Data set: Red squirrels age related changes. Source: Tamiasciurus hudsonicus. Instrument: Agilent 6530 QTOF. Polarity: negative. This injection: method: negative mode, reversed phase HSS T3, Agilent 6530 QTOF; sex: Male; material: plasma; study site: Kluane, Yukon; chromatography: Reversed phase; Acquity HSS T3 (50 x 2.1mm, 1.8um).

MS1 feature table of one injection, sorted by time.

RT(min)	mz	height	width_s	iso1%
18.38	357.230	1.5e3	6	-
18.38	357.226	1.5e3	7	-
18.39	671.292	4.6e3	10	-
18.39	626.331	3.4e3	5	-
18.39	471.243	3.0e3	21	-
18.39	271.835	2.2e3	120	-
18.39	311.221	1.7e3	7	-
18.39	242.946	1.5e3	7	-
18.40	325.201	4.0e3	6	-
18.41	712.299	2.5e3	19	-
18.43	102.956	2.0e3	118	-
18.44	269.839	2.2e3	113	-
18.45	405.259	1.5e3	4	27
18.46	328.165	2.0e3	5	-
18.46	371.174	1.6e3	5	-
18.46	187.874	1.5e3	54	-
18.48	125.873	1.7e3	67	-
18.48	407.279	1.6e3	6	34
18.48	281.864	1.4e3	31	-
18.49	215.869	2.6e3	83	-
18.49	477.249	2.3e3	5	43
18.49	217.865	2.0e3	82	-
18.49	221.843	1.6e3	19	-
18.50	265.855	1.5e3	5	-
18.51	584.276	4.7e3	12	-
18.51	327.217	3.6e3	6	-
18.52	627.374	4.1e3	5	39
18.52	219.847	2.2e3	82	-
18.53	201.889	2.3e3	55	-
18.53	361.189	2.2e3	7	17
18.53	134.888	2.0e3	14	-
18.53	650.261	4.8e3	12	39
18.53	203.885	1.5e3	29	-
18.54	491.212	2.5e3	7	-
18.54	373.201	2.5e3	5	-
18.54	640.230	2.0e3	13	-
18.54	645.240	1.9e3	11	44
18.54	317.964	1.6e3	5	-
18.55	195.813	2.4e3	8	-
18.55	614.211	2.0e3	10	-
18.55	319.960	1.6e3	6	-
18.56	572.243	7.9e3	12	35
18.56	644.245	3.8e3	11	-
18.56	197.808	2.8e3	8	-
18.56	402.287	2.4e3	6	-
18.56	626.331	2.3e3	6	-
18.56	561.236	2.2e3	4	35
18.57	160.842	5.5e3	14	-
18.57	225.149	2.1e3	5	-
18.58	162.839	5.4e3	15	-
18.58	255.822	4.3e3	67	-
18.58	164.836	1.9e3	13	-
18.58	535.131	1.5e3	6	-
18.58	471.185	6.0e3	5	25
18.58	972.476	4.1e3	5	54
18.58	493.163	1.9e3	7	-
18.58	259.816	1.6e3	20	-
18.58	718.249	1.5e3	12	-
18.59	503.190	5.8e3	5	31
18.59	257.819	4.2e3	45	-
18.59	459.204	3.8e3	5	35
18.59	871.413	2.7e3	4	54
18.59	950.496	1.5e3	5	59
18.59	585.278	1.5e3	7	-
18.60	409.223	2.2e3	4	28
18.60	449.177	1.8e3	5	33
18.60	399.193	1.5e3	5	-
18.61	333.207	3.3e3	6	23
18.63	134.864	1.5e3	17	-
18.64	349.202	5.5e3	5	18
18.64	469.227	2.0e3	19	-
18.66	229.149	1.5e3	3	-
18.67	651.335	3.8e3	6	45
18.68	273.170	1.6e3	5	-
18.68	242.948	1.5e3	7	-
18.70	429.249	2.9e3	13	-
18.73	233.861	2.0e3	60	-
18.73	419.220	1.7e3	19	-
18.74	311.221	2.0e3	11	-
18.76	531.308	1.8e3	5	-
18.77	541.339	5.4e3	5	37
18.77	341.233	3.2e3	5	32
18.77	433.191	2.2e3	5	29
18.78	389.255	4.7e3	5	25
18.78	674.312	4.8e3	8	-
18.80	498.287	2.4e3	9	-
18.81	695.292	2.0e3	11	-
18.82	497.276	3.0e3	6	-
18.82	499.289	1.5e3	7	30
18.83	507.224	4.1e3	5	-
18.83	327.217	7.9e3	14	24
18.83	373.201	4.2e3	5	23
18.83	576.294	1.8e3	6	57
18.84	239.165	3.5e3	5	20
18.84	620.321	2.8e3	8	40
18.84	353.234	1.5e3	6	-
18.86	411.235	4.9e3	8	25
18.86	387.238	2.6e3	5	24
18.86	429.247	2.4e3	13	24
18.86	401.209	2.4e3	8	-
18.87	377.206	2.2e3	8	-
18.87	407.280	2.1e3	5	-
18.88	475.285	2.7e3	5	31
18.88	134.864	1.5e3	3	-
18.89	349.201	3.6e3	8	-
18.90	627.374	5.7e3	6	38
18.93	532.268	1.8e3	6	33
18.93	293.210	2.3e3	3	27
18.94	532.272	1.9e3	7	31
18.95	247.131	1.7e3	6	-
18.95	290.119	1.6e3	4	-
18.95	213.152	1.6e3	5	-
18.96	233.863	1.7e3	4	-
18.97	353.233	2.9e3	11	29
18.97	247.082	1.6e3	23	-
18.97	213.150	1.5e3	4	-
18.98	331.249	2.9e3	5	25
18.99	255.160	3.1e3	5	-
19.00	211.170	1.7e3	6	-
19.01	265.851	1.5e3	7	-
19.02	379.221	3.3e3	8	-
19.03	475.284	3.0e3	4	25
19.03	266.103	2.6e3	5	-
19.07	134.889	2.4e3	6	-
19.07	351.236	2.3e3	4	-
19.07	639.371	1.6e3	5	-
19.08	531.310	7.8e3	5	40
19.08	433.193	2.4e3	4	26
19.08	609.336	2.0e3	4	38
19.08	180.973	2.8e3	222	-
19.08	233.863	1.5e3	3	-
19.12	229.180	1.9e3	6	-
19.13	344.251	2.7e3	5	-
19.13	377.211	1.6e3	3	-
19.13	387.238	2.7e3	4	25
19.13	134.864	1.7e3	8	-
19.14	411.238	6.9e3	5	26
19.14	401.208	3.9e3	6	26
19.16	399.198	2.7e3	8	26
19.17	409.222	2.9e3	5	28
19.17	242.946	2.0e3	40	-
19.18	190.928	2.0e3	95	-
19.19	287.611	1.6e3	5	41
19.20	625.360	1.9e3	8	40
19.21	379.225	2.3e3	9	35
19.22	389.255	3.2e3	8	-
19.22	387.287	3.0e3	3	22
19.22	351.216	1.9e3	10	-
19.27	329.234	7.8e3	5	20
19.28	119.908	2.3e3	52	-
19.28	620.322	3.3e3	6	45
19.29	651.338	1.5e3	6	54
19.30	371.207	8.1e3	5	24
19.30	239.068	2.8e3	6	17
19.30	289.123	1.7e3	42	-
19.31	333.206	1.7e3	6	-
19.32	389.199	4.6e3	5	24
19.32	435.204	3.9e3	6	27
19.33	527.287	2.6e3	5	34
19.33	221.843	1.5e3	54	-
19.34	622.337	2.9e3	11	46
19.34	313.237	2.5e3	9	22
19.34	335.223	1.5e3	4	-
19.36	429.249	5.4e3	4	30
19.36	419.220	3.5e3	5	25
19.36	421.225	2.0e3	4	25
19.36	265.853	1.5e3	20	-
19.37	257.176	6.0e3	5	17
19.39	484.287	2.0e3	6	41
19.39	452.277	1.6e3	4	-
19.40	307.191	2.7e3	5	19
19.41	854.529	2.6e3	4	58
19.42	349.203	1.5e3	8	-
19.43	411.239	8.6e3	7	25
19.43	401.208	6.9e3	6	24
19.43	573.193	4.5e3	6	34
19.43	476.195	2.4e3	4	-
19.43	563.165	2.3e3	6	32
19.43	568.173	1.5e3	5	-
19.43	965.415	1.5e3	5	63
19.43	495.178	8.8e3	6	29
19.43	897.427	8.4e3	4	61
19.43	537.145	6.2e3	5	38
19.43	567.177	3.0e3	6	-
19.43	465.321	1.8e3	5	35
19.43	241.181	1.8e3	5	-
19.44	597.329	2.2e3	5	36
19.44	641.181	1.7e3	6	28
19.45	459.200	1.6e3	5	-
19.46	399.198	4.6e3	6	26
19.47	409.223	3.3e3	5	28
19.47	496.273	2.9e3	11	43
19.47	289.122	1.6e3	20	-
19.47	551.320	1.6e3	6	-
19.48	429.250	4.8e3	5	-
19.49	419.221	2.8e3	5	26
19.49	421.230	2.0e3	7	35
19.49	620.321	1.7e3	9	-
19.49	430.269	1.7e3	5	-
19.51	431.265	3.1e3	6	27
19.52	628.313	3.1e3	5	30
19.53	405.262	1.7e3	5	-
19.53	630.325	1.8e3	6	44
19.53	498.286	1.6e3	8	-
19.54	627.373	2.5e3	6	-
19.54	497.282	1.6e3	4	-
19.56	625.360	2.5e3	7	40
19.56	178.976	1.8e3	17	-
19.56	501.257	1.6e3	16	-
19.57	311.222	8.3e3	7	19
19.58	556.326	5.7e3	5	28
19.58	313.237	2.5e3	5	-
19.59	637.358	1.9e3	6	41
19.60	498.290	1.8e3	7	-
19.60	297.207	1.6e3	5	-
19.62	215.165	5.2e3	5	15
19.62	406.193	1.9e3	8	43
19.62	315.253	1.6e3	5	-
19.63	301.202	1.9e3	6	24
19.63	349.203	6.3e3	5	25
19.64	164.926	2.2e3	30	-
19.65	580.324	6.4e3	6	30
19.67	507.261	2.4e3	5	37
19.68	568.281	4.9e3	5	-
19.68	646.297	2.3e3	5	-
19.68	611.374	1.8e3	4	-
19.68	437.283	1.7e3	6	36
19.69	242.949	1.7e3	6	-
19.71	583.312	3.7e3	5	37
19.72	620.320	1.9e3	7	-
19.72	287.222	1.8e3	8	-
19.73	377.198	3.3e3	10	-
19.73	248.960	1.5e3	28	-
19.73	345.183	3.0e3	9	22
19.74	604.326	1.5e3	9	-
19.75	627.374	2.8e3	5	36
19.75	490.258	2.7e3	5	-
19.75	289.123	1.8e3	17	-
19.78	242.946	1.8e3	14	-
19.78	637.357	1.6e3	7	40
19.79	375.203	8.9e3	8	23
19.79	523.326	4.3e3	5	34
19.79	348.215	2.8e3	4	-
19.79	163.897	2.8e3	97	-
19.80	243.196	4.2e3	5	15
19.80	175.023	2.2e3	4	-
19.80	219.848	1.7e3	28	-
19.80	265.852	1.5e3	34	-
19.81	411.202	7.7e3	5	32
19.81	175.021	1.7e3	13	-
19.83	233.861	2.0e3	34	21
19.83	532.304	1.8e3	4	-
19.85	393.229	5.3e3	5	25
19.85	233.154	5.0e3	5	23
19.85	313.238	3.9e3	5	21
19.85	341.233	3.4e3	9	-
19.85	415.209	2.9e3	5	26
19.85	497.277	2.2e3	8	-
19.86	279.866	1.9e3	78	-
19.86	383.205	1.6e3	7	-
19.87	239.165	5.7e3	4	10
19.87	568.282	5.2e3	7	34
19.87	646.299	2.4e3	8	47
19.87	269.838	2.1e3	33	-
19.88	622.339	3.8e3	7	38
19.88	604.328	2.0e3	5	33
19.88	371.206	1.9e3	6	23
19.91	639.374	1.8e3	5	33
19.92	217.865	1.5e3	32	-
19.93	527.287	5.1e3	4	29
19.93	201.889	1.7e3	45	-
19.93	288.620	4.7e3	188	-
19.93	490.259	3.3e3	7	30
19.93	465.213	2.1e3	5	29
19.93	269.841	1.9e3	6	-
19.93	134.864	1.5e3	9	-
19.97	621.364	3.0e3	4	-
19.98	277.178	5.7e3	4	-
19.98	570.298	4.7e3	5	31
19.98	602.310	2.8e3	5	39
19.98	648.314	2.5e3	5	32
19.98	229.180	1.6e3	4	-
19.99	418.263	1.6e3	5	-
19.99	485.249	1.5e3	17	41
20.00	624.350	2.0e3	9	53
20.01	596.320	3.1e3	8	43
20.02	347.209	7.7e3	6	-
20.02	604.203	4.5e3	6	43
20.02	624.261	2.1e3	5	59
20.03	542.333	2.4e3	6	41
20.03	611.294	2.1e3	6	57
20.03	827.559	1.7e3	4	57
20.03	614.243	1.5e3	3	-
20.03	651.485	3.4e3	4	39
20.03	640.181	2.8e3	5	38
20.04	327.218	2.9e3	12	-
20.05	110.976	1.7e3	129	-
20.06	492.273	3.4e3	5	32
20.07	495.261	3.8e3	5	-
20.07	791.566	1.8e3	6	46
20.08	496.270	2.3e3	8	52
20.08	289.122	1.7e3	52	-
20.10	646.301	1.7e3	3	-
20.11	568.283	3.7e3	5	29
20.11	255.822	1.6e3	17	-
20.11	646.297	1.6e3	6	-
20.13	379.213	3.5e3	9	-
20.13	341.232	3.0e3	9	23
20.13	470.051	2.4e3	4	30
20.13	438.128	1.7e3	4	-
20.14	347.203	6.6e3	6	-
20.14	367.166	4.4e3	5	-
20.14	409.133	2.2e3	6	-
20.14	428.107	2.0e3	5	-
20.14	439.160	2.0e3	5	-
20.14	602.310	1.7e3	5	-
20.15	348.212	1.7e3	8	-
20.16	430.316	1.8e3	5	32
20.17	247.083	1.6e3	11	-
20.18	490.258	2.6e3	5	32
20.19	437.219	3.9e3	5	-
20.19	566.277	3.3e3	11	-
20.19	418.019	2.8e3	6	-
20.19	386.104	2.1e3	5	-
20.20	325.164	9.2e3	5	17
20.20	376.075	3.6e3	5	-
20.20	387.132	3.2e3	6	22
20.20	357.102	3.1e3	4	-
20.20	420.015	3.0e3	5	19
20.20	393.152	3.0e3	5	29
20.20	315.135	2.2e3	5	-
20.20	353.166	1.8e3	5	-
20.20	378.077	1.6e3	5	-
20.20	414.067	1.6e3	5	-
20.21	303.181	4.5e3	5	22
20.23	427.260	1.9e3	5	45
20.23	277.145	5.3e3	4	22
20.23	209.118	3.8e3	4	17
20.23	409.138	2.4e3	3	43
20.23	445.180	2.4e3	5	-
20.23	492.273	1.5e3	4	-
20.24	378.201	2.6e3	6	-
20.24	269.177	2.6e3	5	20
20.24	472.056	2.0e3	6	-
20.24	567.310	1.9e3	5	47
20.25	369.175	3.2e3	4	26
20.25	269.176	2.5e3	6	20
20.25	349.197	2.4e3	6	20
20.26	379.210	6.3e3	5	-
20.26	436.089	2.4e3	6	-
20.27	373.201	3.7e3	5	25
20.29	471.255	3.4e3	6	33
20.29	570.297	2.4e3	6	35
20.29	413.246	2.0e3	9	-
20.29	134.864	1.5e3	5	-
20.30	271.835	1.9e3	10	-
20.31	604.327	2.3e3	6	49
20.31	243.196	2.3e3	5	-
20.31	217.865	1.5e3	19	-
20.32	279.866	1.6e3	42	-
20.33	437.288	2.7e3	5	-
20.33	215.165	1.7e3	10	-
20.33	459.273	1.5e3	6	41
20.34	596.320	3.3e3	8	37
20.34	679.369	2.2e3	6	35
20.35	242.945	1.8e3	5	-
20.37	497.276	6.2e3	6	-
20.37	413.240	2.4e3	4	-
20.37	283.191	1.9e3	5	23
20.37	492.273	1.5e3	6	40
20.39	397.222	3.2e3	5	27
20.39	609.364	2.5e3	16	-
20.39	447.259	4.1e3	5	27
20.39	162.839	2.6e3	65	-
20.39	314.241	1.5e3	12	-
20.40	341.233	3.9e3	7	22
20.42	453.212	3.5e3	5	27
20.42	407.280	2.8e3	5	29
20.43	389.269	2.0e3	6	-
20.44	271.191	4.6e3	4	19
20.45	178.976	1.5e3	44	-
20.46	221.154	3.4e3	6	22
20.48	287.612	1.6e3	32	-
20.49	313.238	7.6e3	6	-
20.49	239.166	3.0e3	5	17
20.49	567.317	2.4e3	8	36
20.50	435.273	2.1e3	5	37
20.51	475.306	5.9e3	4	40
20.52	511.283	1.5e3	6	39
20.53	581.330	4.9e3	10	-
20.53	255.823	2.0e3	17	-
20.53	215.869	1.7e3	25	-
20.54	465.213	3.8e3	3	-
20.54	160.842	2.6e3	66	-
20.54	433.202	1.7e3	4	24
20.54	347.188	1.5e3	5	-
20.54	455.182	1.6e3	4	29
20.55	233.861	1.9e3	49	-
20.57	405.226	4.6e3	6	23
20.57	627.375	2.3e3	5	35
